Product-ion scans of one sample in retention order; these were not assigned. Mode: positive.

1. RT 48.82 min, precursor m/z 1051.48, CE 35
# Intense
1033.8843, 947.8783, 922.8467
# Moderate
1008.3909, 963.8010, 724.1874

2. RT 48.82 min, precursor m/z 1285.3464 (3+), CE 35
# Intense
1968.0419, 1949.0798
# Moderate
1988.3899, 1978.3610, 1975.3300, 1963.5626, 1956.6752, 1943.7278, 1541.5237, 1495.4979, 1416.6873, 1390.4116, 1382.7560, 1352.9188, 1333.2137, 1308.7933, 1301.6855, 1262.9446

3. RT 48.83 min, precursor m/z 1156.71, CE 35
# Intense
1139.9116, 1127.8405, 955.3351, 731.4025, 412.3456
# Moderate
1128.5112, 1080.5066, 1024.4431, 978.6798, 974.7445, 959.5282, 939.2457, 356.7194
# Faint
1135.8699, 966.7097, 382.3069

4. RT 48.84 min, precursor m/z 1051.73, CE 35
# Intense
1033.5166, 981.6875, 972.5562, 939.2059, 921.6527, 825.0990
# Moderate
1016.7305, 1008.7351, 990.6538, 923.6434, 905.1140, 821.4783, 813.3302, 561.3160, 412.4082

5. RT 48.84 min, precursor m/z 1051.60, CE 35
# Intense
1033.8964, 1023.7871, 992.9739, 987.3992, 936.1831, 925.6847, 884.3896, 838.7346, 737.9612, 482.4858

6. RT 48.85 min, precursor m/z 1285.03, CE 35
# Intense
1267.6438, 1266.3206, 1264.0912, 1261.4268, 1258.0156, 1237.2131, 1227.6292, 1075.8031, 616.0745
# Moderate
1255.7872, 1202.5756, 1160.6302, 1153.4008, 1032.6121, 954.4519, 953.2617, 837.1545, 772.2781

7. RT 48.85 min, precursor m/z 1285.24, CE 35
# Intense
1262.5264, 1261.3516, 1259.3004
# Moderate
1266.8429, 1264.7240, 1260.0441, 1256.7041, 1255.7087, 1240.5128, 1238.1736, 1214.3975, 1201.4666, 1152.6360, 1151.7751, 1055.4487, 1014.9695, 794.0483, 437.3821

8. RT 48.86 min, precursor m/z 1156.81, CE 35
# Intense
1141.6965, 1113.5638, 1080.1633, 1050.6064, 1046.5410, 1005.0957, 984.9662, 964.3043, 853.9801, 827.1057, 629.6791
# Moderate
1117.0941, 1007.8442, 1002.6299, 925.8794, 869.4589, 700.4069

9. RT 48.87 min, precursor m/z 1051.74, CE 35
# Intense
1034.5571, 1033.5151, 971.4089, 944.8755, 799.5763, 542.8624, 534.9751
# Moderate
998.8384, 777.8809, 730.9775, 638.4825, 467.1903

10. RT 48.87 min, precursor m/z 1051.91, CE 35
# Intense
1033.4633, 1030.5354, 976.6533, 929.2330, 901.6292, 870.2710, 857.0754, 758.1277
# Moderate
1020.7961, 990.5709, 918.1194, 786.5992, 704.3885
# Faint
495.1412, 410.3833

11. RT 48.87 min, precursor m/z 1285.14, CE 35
# Intense
1262.5326, 1255.6633, 1239.0959, 1153.0175, 1106.8755
# Moderate
1266.2969, 1263.7737, 1260.9226, 1249.2308, 1226.6947, 1205.9797, 1200.1368, 1046.4285, 1022.0531, 998.0184, 977.5519, 731.7451, 458.4482

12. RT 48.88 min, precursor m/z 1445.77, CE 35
# Intense
1426.6031, 1422.9392, 1418.9304, 1417.7123, 1416.4774, 1401.8333, 1386.8396, 1362.2158, 1316.2979, 1311.9983, 1288.4655, 1287.7640, 1235.7495, 1164.1565, 1151.9229, 1150.9917, 1094.5518
# Moderate
1415.4662

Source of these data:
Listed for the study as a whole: food metagenome, blank sample
Instrument: LTQ-FT (Thermo Fisher Scientific)
Sample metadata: food: Pork hum; organism: food metagenome
Study: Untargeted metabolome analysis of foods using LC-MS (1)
